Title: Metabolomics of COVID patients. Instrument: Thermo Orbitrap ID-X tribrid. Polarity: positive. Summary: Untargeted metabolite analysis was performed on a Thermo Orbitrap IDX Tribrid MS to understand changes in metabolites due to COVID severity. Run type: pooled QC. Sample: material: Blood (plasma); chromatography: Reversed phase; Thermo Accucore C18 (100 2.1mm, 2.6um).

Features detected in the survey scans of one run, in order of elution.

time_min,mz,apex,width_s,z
10.90,129.0033,1.5e5,31,-
10.91,443.1713,1.8e6,7,1
10.91,128.0707,9.7e5,149,-
10.91,70.9806,5.3e5,3,-
10.91,399.3580,3.1e5,4,-
10.91,247.0925,2.2e5,16,-
10.91,273.2061,2.2e5,4,-
10.92,116.9482,1.0e6,71,-
10.92,205.0819,3.1e5,51,-
10.92,405.3339,2.9e5,6,-
10.93,297.2789,2.8e5,9,-
10.93,313.2562,2.0e5,9,-
10.94,73.0650,9.3e5,12,-
10.94,104.9482,6.8e5,59,-
10.94,317.1789,3.4e5,4,-
10.94,540.3660,2.5e5,6,1
10.94,367.3001,1.7e5,24,-
10.95,325.2922,1.1e6,56,1
10.95,103.0061,1.1e6,5,-
10.95,122.9749,7.2e5,217,-
10.95,293.0981,3.4e5,47,-
10.95,301.2014,3.2e5,4,-
10.95,169.0859,2.5e5,5,-
10.95,353.3414,2.1e5,6,-
10.95,84.9610,2.0e5,11,-
10.95,183.1016,1.8e5,9,-
10.95,335.1517,1.6e5,4,-
10.96,88.9534,5.0e5,28,-
10.96,375.3233,3.1e5,4,-
10.96,427.3030,2.7e5,5,-
10.96,300.2898,1.9e5,7,-
10.97,454.2927,8.1e5,9,1
10.97,325.2561,1.7e5,17,-
10.98,101.0962,1.1e6,24,-
10.98,315.2382,3.7e5,4,-
10.98,313.1687,2.9e5,4,-
10.98,267.2295,2.2e5,4,-
10.98,267.1632,1.6e5,3,-
10.98,445.3653,1.5e5,6,-
10.99,70.9806,6.9e5,5,-
10.99,365.2844,3.1e5,40,1
10.99,317.1623,2.7e5,4,-
10.99,299.1895,2.7e5,4,-
10.99,89.0419,1.8e5,28,-
11.00,106.9639,1.2e6,16,-
11.00,278.2455,2.5e5,4,-
11.01,256.2635,1.5e6,4,1
11.01,217.0819,3.7e5,55,-
11.01,399.3081,2.5e5,15,-
11.02,297.1310,2.6e5,27,-
11.02,130.0499,2.4e5,89,-
11.02,351.2293,1.6e5,4,-
11.02,339.1779,1.5e5,13,-
11.03,350.2577,1.7e6,4,2
11.03,348.3108,1.1e6,5,1
11.03,480.3084,5.4e5,8,1
11.03,239.2370,4.5e5,4,-
11.03,507.4072,3.5e5,4,2
11.03,496.3397,3.3e5,9,1
11.03,409.3107,2.1e5,32,-
11.04,683.5426,1.2e6,4,1
11.04,433.2094,9.4e5,5,1
11.04,369.2400,8.4e5,5,1
11.04,515.3960,6.9e5,4,2
11.04,784.5844,3.4e5,11,1
11.04,282.2792,3.0e5,4,-
11.04,342.2689,2.9e5,4,2
11.04,431.2087,2.5e5,4,-
11.04,759.5719,1.6e5,5,-
11.04,88.3163,1.6e5,5,-
11.05,311.1466,2.5e5,21,-
11.05,295.1517,2.5e5,22,-
11.05,339.1413,2.2e5,8,-
11.05,195.0740,1.8e5,11,-
11.06,253.1046,3.1e5,40,-
11.06,271.1153,1.8e5,27,-
11.08,120.1020,1.1e6,8,-
11.09,132.9028,2.6e5,39,-
11.09,357.2998,2.5e5,6,-
11.10,490.2900,1.9e5,4,-
11.10,270.2792,1.8e5,4,-
11.11,379.2818,1.3e6,6,1
11.11,468.3084,1.3e6,5,1
11.11,325.2714,1.5e5,4,-
11.12,337.1673,1.4e6,4,1
11.12,365.1998,9.1e5,4,1
11.12,303.2170,8.4e5,5,1
11.12,335.2431,4.7e5,5,-
11.12,349.2223,3.1e5,4,-
11.12,337.2052,2.4e5,4,-
11.12,321.2274,1.8e5,5,-
11.12,335.1669,1.8e5,5,-
11.13,73.0650,8.8e5,11,-
11.13,542.3242,5.7e5,5,1
11.13,385.2347,2.8e5,6,-
11.14,369.3514,4.8e5,18,1
11.14,290.6392,2.2e5,6,-
11.17,70.9806,1.4e6,10,-
11.17,101.0963,9.9e5,9,-
11.17,228.1959,1.6e5,4,-
